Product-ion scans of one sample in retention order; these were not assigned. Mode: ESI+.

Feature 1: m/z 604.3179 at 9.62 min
| Peak m/z | abundance |
| --- | --- |
| 538.3113 | 100 |
| 538.8099 | 46 |
| 560.3248 | 54 |
| 567.3154 | 38 |
| 567.8102 | 51 |
| 581.3284 | 38 |
| 581.6610 | 58 |
| 582.0082 | 32 |
| 600.6873 | 39 |
| 600.9937 | 35 |
| 601.3515 | 71 |
| 601.6558 | 58 |
| 602.0558 | 48 |
| 602.3815 | 45 |
| 602.7150 | 36 |

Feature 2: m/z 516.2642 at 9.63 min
| Peak m/z | abundance |
| --- | --- |
| 450.2530 | 5 |
| 469.2638 | 8 |
| 493.2716 | 10 |
| 513.2938 | 100 |
| 513.9611 | 44 |
| 514.2983 | 10 |

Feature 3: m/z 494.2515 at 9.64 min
| Peak m/z | abundance |
| --- | --- |
| 469.2625 | 100 |
| 469.9327 | 24 |

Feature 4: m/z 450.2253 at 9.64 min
| Peak m/z | abundance |
| --- | --- |
| 449.2504 | 6 |
| 450.2521 | 100 |

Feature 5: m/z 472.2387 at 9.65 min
| Peak m/z | abundance |
| --- | --- |
| 469.2619 | 100 |
| 469.9290 | 37 |
| 470.2740 | 14 |

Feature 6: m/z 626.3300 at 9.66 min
| Peak m/z | abundance |
| --- | --- |
| 582.3433 | 92 |
| 582.8504 | 100 |

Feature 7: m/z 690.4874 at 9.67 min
| Peak m/z | abundance |
| --- | --- |
| 282.2665 | 4 |
| 549.4788 | 100 |
| 550.4814 | 45 |
| 551.4938 | 20 |
| 552.4938 | 5 |

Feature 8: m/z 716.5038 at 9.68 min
| Peak m/z | abundance |
| --- | --- |
| 280.2500 | 5 |
| 311.2517 | 5 |
| 339.2824 | 5 |
| 549.4771 | 4 |
| 575.4940 | 100 |
| 576.5004 | 52 |
| 577.5093 | 50 |
| 578.5221 | 7 |
| 713.3857 | 6 |
| 714.3962 | 45 |
| 714.9010 | 37 |

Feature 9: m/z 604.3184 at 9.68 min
| Peak m/z | abundance |
| --- | --- |
| 600.9825 | 100 |

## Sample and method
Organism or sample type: Pseudomonas fluorescens
Mass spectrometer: micrOTOF-Q II
Material: bacterial culture extract
Method: micrOTOF-Q II
Study: 370 UK Pseudomonas
